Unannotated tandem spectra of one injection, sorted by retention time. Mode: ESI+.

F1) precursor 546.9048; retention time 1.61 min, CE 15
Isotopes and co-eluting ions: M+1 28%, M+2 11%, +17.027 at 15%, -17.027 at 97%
strong (>30%): 79.9815 288.9012 300.9000 300.9068 316.0229 415.8459 437.7742 472.8747 474.8669 488.1128 530.8743 533.8721
medium (5-30%): 158.0960 230.1249 231.1561 253.8871 256.9021 266.0182 271.7025 313.8040 343.2336 385.3513 401.2651 415.2204 439.2952 507.9889 515.2508 532.3216

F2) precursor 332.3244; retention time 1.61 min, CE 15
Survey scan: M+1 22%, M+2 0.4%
strong (>30%): 240.2657 332.3260
medium (5-30%): 91.0533 128.0671 146.0691 150.0957 177.0552 191.1509 203.9160 210.1045 215.0768 215.1244 218.1030 221.1282 241.2692 242.2784 244.1873 258.2820 259.1453 262.1576 271.0776 272.2234 277.2303 287.2518
weak (<5%): 92.0560 248.1650 278.1844 294.1667

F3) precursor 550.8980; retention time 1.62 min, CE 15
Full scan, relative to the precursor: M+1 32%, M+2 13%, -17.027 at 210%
strong (>30%): 86.9215 108.0903 186.8754 245.8842 258.8950 288.9019 533.8763
medium (5-30%): 81.1107 151.9861 182.9423 204.8862 243.2353 245.8908 288.9080 291.6817 320.2944 326.9460 326.9620 345.8404 374.2227 375.1992 394.2368 415.8499 441.3174 471.5766 474.8642 504.8194 537.5891

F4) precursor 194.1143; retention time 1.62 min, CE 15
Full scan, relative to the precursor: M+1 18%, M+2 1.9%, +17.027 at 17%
strong (>30%): 115.0480 118.9479 135.0425 149.1066 194.1106
medium (5-30%): 107.0473 123.0906 135.9218 147.0774 147.1546 150.1867 151.1180 151.1227 176.0694 180.1107 182.0553

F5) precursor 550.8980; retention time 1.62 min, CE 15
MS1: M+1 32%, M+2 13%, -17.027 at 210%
strong (>30%): 245.8843 246.8958 288.9012 474.8618 533.8698
medium (5-30%): 186.8751 190.1288 229.8907 257.8876 272.1911 286.2105 287.6949 289.8985 294.1427 296.0515 345.8590 356.8379 371.1354 383.4253 458.2237 461.7297 473.8576 476.8624 480.7142 508.3304 533.8407 534.8757 537.8809

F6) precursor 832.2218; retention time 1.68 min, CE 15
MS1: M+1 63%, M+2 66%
strong (>30%): 221.0806 281.0439 355.0608 832.2188
medium (5-30%): 66.0660 103.8709 147.0632 207.0294 220.8958 266.9962 282.0469 283.0430 326.9635 341.0105 344.1389 356.0581 356.0670 357.0611 400.9731 415.0347 421.2522 429.0740 430.0843 503.0982 509.7527 552.9456 597.7504 809.9823

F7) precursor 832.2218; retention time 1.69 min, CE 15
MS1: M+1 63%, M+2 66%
strong (>30%): 147.0651 221.0792 281.0465 355.0636 356.0667 357.0638 415.0279
medium (5-30%): 73.0457 139.9212 222.0840 263.0672 266.9905 266.9970 282.0407 283.0470 315.9954 326.9571 341.0138 348.0668 398.1142 418.9847 429.0800 441.9964 487.0493 563.4876 588.3928 771.3634 832.2149

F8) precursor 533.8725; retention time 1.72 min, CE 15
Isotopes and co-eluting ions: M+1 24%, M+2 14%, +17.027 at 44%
strong (>30%): 80.0063 139.1376 147.0656 169.0466 191.0208 197.1812 211.1265 227.1935 242.9559 265.0147 271.8521 284.8172 324.1897 326.9643 337.6650 340.1908 348.6595 349.3392 405.3399 414.1573 465.2029 481.0506 506.3640 517.7567 517.7971 522.7955
medium (5-30%): 226.1169 347.0020

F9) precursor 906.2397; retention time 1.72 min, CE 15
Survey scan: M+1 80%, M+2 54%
strong (>30%): 207.0283 221.0799 281.0459 341.0121 355.0633 356.0647 429.0803 906.2408
medium (5-30%): 147.0619 147.0660 149.0387 150.0422 208.0296 266.9990 267.9924 281.0532 282.0448 315.0969 326.9294 358.0603 400.9841 415.0308 419.0681 430.0807 431.0793 513.9362 524.4190 674.3276

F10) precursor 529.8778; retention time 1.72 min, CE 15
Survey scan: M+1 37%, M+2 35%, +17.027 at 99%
strong (>30%): 121.0982 193.0269 226.0729 284.9177 286.1031 324.3054 325.1443 335.0851 348.3206 374.0706 414.9184 429.8463
medium (5-30%): 50.9103 115.8819 155.0794 246.9003 258.8936 261.1137 284.8211 300.1004 413.2257 430.1996 434.3303 446.6891 455.0924 472.8505 474.8490 478.2803

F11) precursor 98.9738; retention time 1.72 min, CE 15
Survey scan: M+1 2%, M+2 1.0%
strong (>30%): 65.1301
medium (5-30%): 76.4052 78.0173 78.7944 93.7674

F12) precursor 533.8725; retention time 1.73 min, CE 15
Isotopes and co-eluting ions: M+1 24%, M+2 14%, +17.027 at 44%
strong (>30%): 209.0665 212.0350 223.1346 281.0432 326.9610 354.8435 367.1507 401.8069 481.3650 488.3357 503.0977 518.3109
medium (5-30%): 121.0621 199.2318 226.9447 240.2330 278.3085 280.2590 372.2481 413.8574 416.0111 416.8710 427.8506 438.9177 457.2026 458.1797 504.1089 517.8233

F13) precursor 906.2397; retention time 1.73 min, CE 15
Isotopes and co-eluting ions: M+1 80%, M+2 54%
strong (>30%): 221.0798 281.0434 341.0114 342.0107 355.0621 429.0823 430.0789 906.2449
medium (5-30%): 147.0621 207.0276 208.0305 229.2057 239.0886 266.9975 267.9929 282.0459 324.9802 343.0063 355.0538 356.0601 356.0730 357.0576 357.0703 373.8689 400.9740 431.0753 489.0426 665.8793

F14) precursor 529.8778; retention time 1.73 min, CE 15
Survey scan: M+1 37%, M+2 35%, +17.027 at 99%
strong (>30%): 196.8800 204.8796 288.9047 313.9086 322.6789 332.7864 391.7856 401.1230 422.1766 496.3324 498.1886 515.2017
medium (5-30%): 61.0654 133.0630 147.8204 153.1080 186.0141 231.8256 332.0953 357.7935 431.8230 459.1652 474.8598 488.2449 495.2231 514.3397

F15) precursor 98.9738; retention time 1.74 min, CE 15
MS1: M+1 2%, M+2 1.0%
strong (>30%): 63.7526 74.6173

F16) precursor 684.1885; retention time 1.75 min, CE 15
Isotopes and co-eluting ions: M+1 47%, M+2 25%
strong (>30%): 207.0285 221.0814 341.0121 355.0671 429.0798
medium (5-30%): 111.0440 147.0621 208.0275 222.0818 223.0784 225.0617 266.9908 267.9924 281.0456 282.0474 324.9743 343.0075 355.0585 356.0570 400.9811 429.0898 430.0767 431.0843 489.2220 502.4222 546.2682 579.5115 684.1803

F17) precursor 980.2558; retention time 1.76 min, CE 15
strong (>30%): 221.0831 281.0463 341.0111 429.0831 980.2606
medium (5-30%): 147.0641 206.0313 207.0291 266.9957 326.9613 342.0045 342.0132 355.0637 356.0607 357.0637 415.0290 429.0737 430.0804 431.0777 432.4298 475.9186 503.1000 529.7596 598.4341 775.7420 817.6262 843.0443 908.1462

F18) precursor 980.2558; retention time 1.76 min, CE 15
strong (>30%): 221.0802 281.0460 341.0136 355.0619 980.2599
medium (5-30%): 73.0470 147.0624 207.0283 266.9913 282.0448 283.0443 301.9759 326.9585 342.0099 356.0641 400.9742 415.0292 421.2189 429.0771 429.0842 430.0825 431.0805 453.1505 503.0967 505.0908 587.6029 668.4736 975.0264

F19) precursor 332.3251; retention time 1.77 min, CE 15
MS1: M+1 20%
strong (>30%): 91.0532 116.9091 240.2608 258.8796 332.3264
medium (5-30%): 72.0413 99.0811 134.0937 137.0587 141.0934 148.8977 153.9308 159.0976 174.0532 198.9812 201.7977 201.9706 218.2232 221.0989 243.1800 258.8619 263.0265 297.1881 298.9934 311.7825 314.9601 319.3613 324.3335

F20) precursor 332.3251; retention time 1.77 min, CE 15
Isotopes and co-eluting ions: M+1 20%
strong (>30%): 332.3255
medium (5-30%): 51.9684 91.0550 93.0714 120.9922 143.0811 146.0799 170.1139 179.0188 201.1080 233.0062 240.2586 249.0219 250.0933 258.1767 269.1324 279.0894 287.0505 314.8493 319.7729 320.3947
weak (<5%): 154.0591 185.8377 228.0903 234.1697 241.2669 280.9239 319.2990

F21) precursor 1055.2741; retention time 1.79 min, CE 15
strong (>30%): 221.0788 281.0453 341.0114 355.0605 1055.2706
medium (5-30%): 147.0633 207.0265 209.0278 219.9061 223.0764 266.9929 282.0493 283.0398 326.9620 342.0096 355.0694 356.0618 357.0858 380.1242 429.0810 430.0824 431.0772 503.0978 504.1004 505.0908 506.0323 712.8535 961.1555

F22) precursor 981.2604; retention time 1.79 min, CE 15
strong (>30%): 221.0817 281.0444 341.0098 355.0591 355.0684 429.0803 981.2657
medium (5-30%): 73.0461 147.0625 149.0407 207.0294 222.0816 266.9916 267.9987 281.0530 282.0463 283.0432 341.0186 343.0037 343.0124 356.0617 357.0692 415.0233 430.0780 503.0925 504.0981 505.0996 687.8678

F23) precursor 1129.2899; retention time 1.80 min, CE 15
strong (>30%): 281.0448 355.0624 429.0794 1129.2958
medium (5-30%): 147.0614 207.0285 221.0792 222.0788 222.0834 267.9932 282.0436 283.0421 295.0966 340.9952 341.0106 343.0110 356.0586 356.0668 357.0548 400.9768 416.0314 430.0768 431.0775 503.1053 504.1035 577.1058 746.7260 991.6563

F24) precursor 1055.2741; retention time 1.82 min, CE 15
strong (>30%): 221.0792 281.0453 341.0125 355.0619 356.0643 429.0813 430.0829 1055.2737
medium (5-30%): 73.0455 147.0650 148.0596 207.0282 221.0858 266.9979 282.0466 283.0486 326.9578 355.0685 356.1079 356.7688 357.0540 357.0648 400.9756 417.0289 431.0787 505.0951 848.2178 948.2952

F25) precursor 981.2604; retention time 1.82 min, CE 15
strong (>30%): 221.0802 281.0468 341.0095 355.0618 981.2586
medium (5-30%): 147.0636 207.0295 266.9919 267.9907 282.0470 283.0459 296.1005 333.9722 342.0111 342.0260 343.0088 358.0579 359.0594 429.0734 429.0813 430.0717 430.0834 431.0727 431.0823 474.9956 503.1013 504.1029 904.4966

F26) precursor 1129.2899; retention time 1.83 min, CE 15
strong (>30%): 221.0807 281.0432 281.0492 341.0096 355.0643 429.0780 1129.3027
medium (5-30%): 73.0447 147.0637 207.0292 222.0819 223.0748 282.0461 282.0535 283.0451 327.9572 342.0056 342.0149 356.0617 357.0608 404.9627 415.0334 430.0765 431.0748 503.0976 1029.7161 1113.2583 1129.2743

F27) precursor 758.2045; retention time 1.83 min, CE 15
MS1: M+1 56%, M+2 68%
strong (>30%): 147.0628 281.0464 282.0461 282.8739 341.0117 355.0630 758.2068
medium (5-30%): 73.0449 148.0617 148.0879 207.0280 209.0240 221.0800 221.0847 282.0540 283.0426 326.9597 342.0148 356.0608 415.0291 429.0772 429.0853 430.0740 430.0813 503.0869 503.1030 504.0965 505.1018

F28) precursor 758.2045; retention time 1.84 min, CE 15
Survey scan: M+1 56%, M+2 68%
strong (>30%): 221.0797 281.0465 341.0139 758.2067
medium (5-30%): 73.0458 147.0625 148.0650 266.9917 282.0439 282.0509 283.0430 326.9578 328.9567 342.0092 355.0599 355.0687 415.0283 416.0350 417.0253 429.0799 430.0906 503.0930 504.1006 505.0935 560.3445 682.9239
weak (<5%): 222.0779 356.0667

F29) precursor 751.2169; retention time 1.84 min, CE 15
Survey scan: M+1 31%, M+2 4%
strong (>30%): 60.9400 76.0157 250.1351 420.7542 420.8034 438.3162 438.7325 469.3243 494.9920 499.5385 523.9739 524.5866 527.5121 553.8734 554.1805 582.3807 602.0397 609.0006 616.3005 649.4694 665.5550 666.0046 666.8798 668.0692 681.8822 685.5624 751.2183
medium (5-30%): 150.1633

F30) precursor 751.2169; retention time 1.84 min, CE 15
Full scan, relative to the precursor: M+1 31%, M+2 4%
strong (>30%): 90.9619 350.8694 392.7878 403.4217 460.2971 493.5037 519.4362 563.1291 629.4141 706.4394 751.2130
medium (5-30%): 81.9853 83.0587 194.0036 277.3255 437.9363 442.9265 449.0421 452.0765 506.1131 529.7079 563.1681 578.5837 599.6671 613.2427 648.8151 665.2604 665.6381

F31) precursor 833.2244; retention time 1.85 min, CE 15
strong (>30%): 221.0793 281.0452 355.0620
medium (5-30%): 147.0632 207.0295 222.0829 223.0777 266.9941 282.0495 283.0410 313.2972 326.9555 341.0071 341.0141 342.0124 356.0628 357.0615 382.9203 415.0240 417.0288 429.0776 430.0837 435.2227 577.5118 654.3871 784.5269 801.9586 833.2266

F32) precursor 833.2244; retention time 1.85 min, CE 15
strong (>30%): 281.0449 355.0628
medium (5-30%): 73.0465 147.0640 152.0407 207.0332 221.0770 221.0835 222.0800 223.0790 266.9954 281.0572 282.0457 283.0395 283.0463 295.9483 341.0038 341.0117 343.0089 356.0626 357.0601 358.0559 415.0239 417.0226 429.0803 450.7760 754.6346 833.2218

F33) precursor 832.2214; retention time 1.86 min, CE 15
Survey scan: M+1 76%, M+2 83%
strong (>30%): 221.0792 281.0463 355.0623
medium (5-30%): 73.0457 147.0655 149.0428 207.0279 222.0846 266.9955 282.0444 282.0501 283.0436 326.9596 341.0106 342.0092 356.0631 357.0561 357.0658 400.9891 401.9784 412.4415 429.0772 430.2949 543.7028 559.5026 683.0982 799.8284 832.2176

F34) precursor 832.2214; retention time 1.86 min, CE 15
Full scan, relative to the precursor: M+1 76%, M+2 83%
strong (>30%): 221.0817 266.9958 281.0458 341.0113 355.0627 356.0647 832.2206
medium (5-30%): 73.0472 147.0640 207.0276 222.0815 282.0487 295.0974 324.9796 326.9598 342.0102 343.0076 356.0533 357.0628 358.0600 359.0192 400.9720 415.0273 416.0278 503.0900 504.0970 577.1093
weak (<5%): 283.0468

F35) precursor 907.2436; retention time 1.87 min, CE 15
strong (>30%): 221.0797 281.0467 341.0125 355.0638 356.0621 429.0793 431.0799 907.2471
medium (5-30%): 147.0619 147.0661 149.0621 165.1759 200.9712 207.0299 222.0827 266.9937 285.8869 318.9647 326.9557 342.0091 357.0645 400.9717 400.9829 424.9124 430.0910 834.2339 891.8425 893.3448

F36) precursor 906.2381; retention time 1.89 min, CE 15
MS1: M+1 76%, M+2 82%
strong (>30%): 221.0797 281.0438 341.0117 355.0627 429.0785 430.0828 906.2405
medium (5-30%): 73.0467 149.0464 207.0288 222.0833 266.9897 282.0417 342.0127 343.0084 356.0618 356.0697 357.0570 358.0595 364.1971 415.0219 430.0735 431.0842 642.2026 719.4861 815.1953 840.2047 861.2794

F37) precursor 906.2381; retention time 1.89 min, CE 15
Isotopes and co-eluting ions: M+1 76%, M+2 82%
strong (>30%): 221.0786 281.0455 341.0124 355.0629 356.0634 429.0791 430.0806 906.2417
medium (5-30%): 147.0594 207.0300 221.0855 248.0721 266.9917 282.0468 289.2482 295.0959 342.0093 343.0099 344.0083 357.0591 358.0637 401.9673 415.0293 431.0768 531.9890 612.3027 715.8926 889.2123

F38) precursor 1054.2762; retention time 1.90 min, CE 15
strong (>30%): 221.0800 281.0433 341.0132 355.0634 1054.2833
medium (5-30%): 96.0018 207.0296 221.0853 223.0782 244.0195 281.0497 282.0445 283.0457 306.2594 356.0620 356.0701 357.0619 381.9207 415.0289 423.0731 429.0831 430.0855 479.1751 503.0991 506.0511 680.4562 871.5364 1029.5586

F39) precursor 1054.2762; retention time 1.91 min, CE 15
strong (>30%): 221.0794 281.0456 355.0641 429.0807 1054.2708
medium (5-30%): 147.0631 207.0276 221.0855 222.0783 266.9964 282.0498 326.9594 341.0072 341.0149 343.0089 352.8774 356.0591 356.6579 357.0589 400.9792 415.0299 416.0261 430.0795 431.0779 503.1051 504.0968 571.3679 780.2295

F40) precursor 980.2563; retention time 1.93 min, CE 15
strong (>30%): 147.0627 221.0800 281.0465 341.0136 355.0618 415.0294 429.0809 504.0992 980.2554
medium (5-30%): 149.0447 207.0276 222.0818 266.9952 282.0453 283.0431 285.0064 295.0968 314.9476 342.0131 356.0637 360.8926 430.0818 431.0771 503.0999 577.3359 651.8331 833.2308 859.4426

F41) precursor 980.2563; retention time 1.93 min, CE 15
strong (>30%): 221.0810 281.0471 341.0110 355.0631 429.0819 503.1025 980.2556
medium (5-30%): 147.0637 148.0702 207.0306 266.9938 282.0470 283.0398 342.0134 356.0631 357.0580 357.0646 400.1134 415.0265 416.0319 430.0777 430.0901 431.0822 503.0912 504.0981 505.0987 844.9684 874.9724

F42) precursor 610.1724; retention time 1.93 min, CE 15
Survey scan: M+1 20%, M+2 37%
strong (>30%): 266.9928 281.0447 355.0638 357.0591 400.9766
medium (5-30%): 73.0449 129.9520 147.0635 149.0400 201.8559 221.0802 267.9997 279.7277 287.1922 327.9559 356.0556 356.0704 401.9792 412.3444 415.0281 451.0968 458.5215 460.1631 526.8896 529.8841 538.9286 597.4384 610.1790

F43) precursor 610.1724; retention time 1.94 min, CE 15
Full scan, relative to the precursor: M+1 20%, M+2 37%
strong (>30%): 221.0834 266.9941 281.0445 355.0636 356.0630 357.0619
medium (5-30%): 77.0658 93.0270 147.0647 149.0430 222.0800 265.0151 267.9992 268.9847 268.9940 326.9635 359.0594 369.2958 384.9421 400.9759 400.9879 401.9734 402.9686 461.3995 505.5480 508.0486 529.8739 610.1734

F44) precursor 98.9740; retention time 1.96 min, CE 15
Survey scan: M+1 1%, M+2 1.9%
strong (>30%): 58.9696 60.0224 60.0748 60.9251 76.0526 77.0508 80.9027
medium (5-30%): 63.0561 90.9721

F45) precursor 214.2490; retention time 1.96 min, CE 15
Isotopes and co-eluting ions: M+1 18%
strong (>30%): 187.1092 195.9989 214.2476 214.2523
medium (5-30%): 92.0456 97.9940 108.9927 116.9305 152.1404 163.9926 173.0406 181.0454

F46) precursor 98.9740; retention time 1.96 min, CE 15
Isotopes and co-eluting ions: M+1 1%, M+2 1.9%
strong (>30%): 50.2624 59.9198 75.4221 92.4957

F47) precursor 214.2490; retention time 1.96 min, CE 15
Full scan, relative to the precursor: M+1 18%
strong (>30%): 108.0811 120.0446 127.0187 132.9232 214.2525
medium (5-30%): 144.1807 156.0778 185.1278 186.0108

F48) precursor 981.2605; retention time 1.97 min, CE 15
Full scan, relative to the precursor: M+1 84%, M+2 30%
strong (>30%): 221.0807 281.0446 341.0122 355.0625 429.0806 470.1635 981.2588
medium (5-30%): 53.0426 147.0639 207.0287 222.0777 266.9979 282.0465 283.0449 342.0094 342.0156 355.0721 356.0651 357.0632 415.0307 430.0800 431.0794 432.0866 474.9949 503.0956 504.1012 505.0978 893.1373

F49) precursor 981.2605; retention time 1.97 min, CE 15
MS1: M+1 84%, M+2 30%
strong (>30%): 207.0289 221.0793 281.0463 282.0474 341.0077 341.0156 355.0663 429.0798 981.2648
medium (5-30%): 147.0630 221.0743 222.0772 223.0797 283.0420 283.0494 326.9604 342.0120 343.0114 355.0587 356.0591 415.0237 415.0316 416.0305 430.0811 431.0671 431.0800 503.0958 504.0956

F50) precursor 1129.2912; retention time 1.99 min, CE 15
strong (>30%): 221.0800 281.0442 341.0103 355.0613 415.0338 429.0808 1129.2919
medium (5-30%): 73.0475 98.8679 147.0628 207.0267 264.8781 282.0474 283.0458 342.0098 356.0676 357.0559 430.0728 430.0815 451.4481 503.0931 533.3533 629.9916 824.5003 883.2903 936.3445 940.2805 1056.2709

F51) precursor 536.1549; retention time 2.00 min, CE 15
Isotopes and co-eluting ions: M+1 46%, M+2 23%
strong (>30%): 281.0450 282.0471
medium (5-30%): 97.1025 101.0586 147.0631 207.0276 221.0786 248.9840 265.0139 267.9943 269.2258 278.8484 283.0436 292.1986 302.9982 305.9212 326.9619 341.0121 362.1420 415.0255 415.0432 478.2093 503.0938 506.5404 520.1357
weak (<5%): 73.0443 325.9812 383.2455

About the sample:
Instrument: Waters SYNAPT G2-S
